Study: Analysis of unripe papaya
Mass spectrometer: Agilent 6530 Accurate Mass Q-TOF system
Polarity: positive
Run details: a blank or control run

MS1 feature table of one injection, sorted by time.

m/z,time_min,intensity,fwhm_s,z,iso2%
344.154,32.14,2.4e3,3,-,-
388.211,32.14,1.6e3,4,-,-
230.247,32.14,2.0e3,23,-,-
427.379,32.14,1.2e3,10,-,-
374.195,32.15,1.3e3,4,-,-
371.098,32.15,1.3e3,2,-,-
105.034,32.15,1.8e3,6,-,-
366.139,32.15,1.4e3,5,-,-
164.079,32.15,1.4e3,10,-,-
291.253,32.15,1.2e3,5,-,-
158.967,32.16,1.5e3,21,-,-
616.462,32.19,1.4e3,4,-,-
218.211,32.22,1.3e3,12,-,-
185.101,32.22,1.5e3,2,-,-
247.228,32.22,1.4e3,7,-,-
158.081,32.23,1.7e3,44,-,-
694.140,32.23,1.8e3,22,-,-
291.250,32.25,1.3e3,6,-,-
102.089,32.26,1.3e3,12,-,-
185.096,32.27,2.0e3,10,-,-
182.963,32.28,1.9e3,9,-,-
284.330,32.29,2.1e3,18,-,-
748.036,32.29,1.4e3,21,-,-
600.462,32.29,1.4e3,8,-,-
722.503,32.30,1.3e3,8,-,-
308.280,32.31,1.5e3,11,-,-
383.204,32.35,1.7e3,7,-,-
218.210,32.35,1.3e3,6,-,-
361.222,32.36,2.4e3,7,1,-
228.194,32.37,1.7e3,2,-,-
274.273,32.37,1.6e3,22,-,-
352.305,32.38,2.2e3,72,-,-
427.379,32.38,1.2e3,6,-,-
424.285,32.38,1.2e3,2,-,-
408.308,32.38,1.8e3,22,-,-
193.143,32.39,1.2e3,9,-,-
102.088,32.39,1.2e3,2,-,-
163.130,32.40,1.7e3,9,-,-
678.477,32.40,1.6e3,13,-,-
410.345,32.41,1.2e3,12,-,-
141.958,32.41,1.8e3,24,-,-
616.461,32.41,1.5e3,37,-,-
261.240,32.42,1.5e3,6,-,-
105.091,32.42,1.3e3,5,-,-
182.963,32.43,1.8e3,12,-,-
158.152,32.43,1.5e3,16,-,-
408.310,32.43,1.7e3,7,-,-
230.247,32.43,1.8e3,11,-,-
291.251,32.44,1.3e3,5,-,-
274.273,32.45,1.5e3,9,-,-
185.093,32.46,2.1e3,3,-,-
572.426,32.47,1.8e3,3,-,-
158.968,32.47,1.4e3,6,-,-
748.036,32.48,1.6e3,21,-,-
512.412,32.50,2.3e3,7,-,-
425.361,32.50,1.4e3,2,-,-
185.097,32.51,1.4e3,4,-,-
228.227,32.52,1.6e3,7,-,-
600.455,32.52,1.3e3,4,-,-
634.450,32.52,1.8e3,8,-,-
228.196,32.53,2.0e3,23,-,-
158.082,32.53,1.9e3,7,-,-
158.154,32.53,1.2e3,6,-,-
144.981,32.54,1.5e3,54,-,-
512.416,32.54,1.5e3,3,-,-
556.442,32.55,1.3e3,9,-,-
308.281,32.55,1.3e3,8,-,-
427.378,32.58,1.4e3,21,-,-
228.201,32.58,1.5e3,2,-,-
605.141,32.58,1.5e3,7,-,-
273.184,32.58,1.9e3,5,-,-
102.089,32.60,1.2e3,14,-,-
158.151,32.61,1.4e3,9,-,-
408.313,32.61,1.7e3,5,-,-
185.097,32.61,1.4e3,2,-,-
280.161,32.62,1.8e3,2,-,-
658.507,32.62,1.5e3,18,-,-
308.279,32.63,1.4e3,6,-,-
590.424,32.65,1.9e3,11,-,-
158.081,32.65,1.8e3,12,-,-
556.431,32.65,1.4e3,2,-,-
163.131,32.65,2.0e3,32,-,-
441.348,32.65,1.4e3,5,-,-
182.962,32.66,1.6e3,12,-,-
185.097,32.67,1.5e3,2,-,-
206.090,32.68,1.7e3,2,-,-
408.310,32.68,1.9e3,7,-,-
228.196,32.68,1.8e3,5,-,-
158.965,32.70,1.6e3,15,-,-
556.437,32.70,1.3e3,3,-,-
308.278,32.72,1.4e3,8,-,-
274.272,32.74,1.8e3,12,-,-
291.253,32.75,1.3e3,12,-,-
185.103,32.75,1.3e3,2,-,-
185.095,32.76,2.0e3,7,-,-
694.141,32.76,1.8e3,22,-,-
512.411,32.77,1.2e3,6,-,-
391.285,32.77,1.6e3,25,-,-
546.398,32.78,1.8e3,10,-,-
322.170,32.78,1.3e3,5,-,-
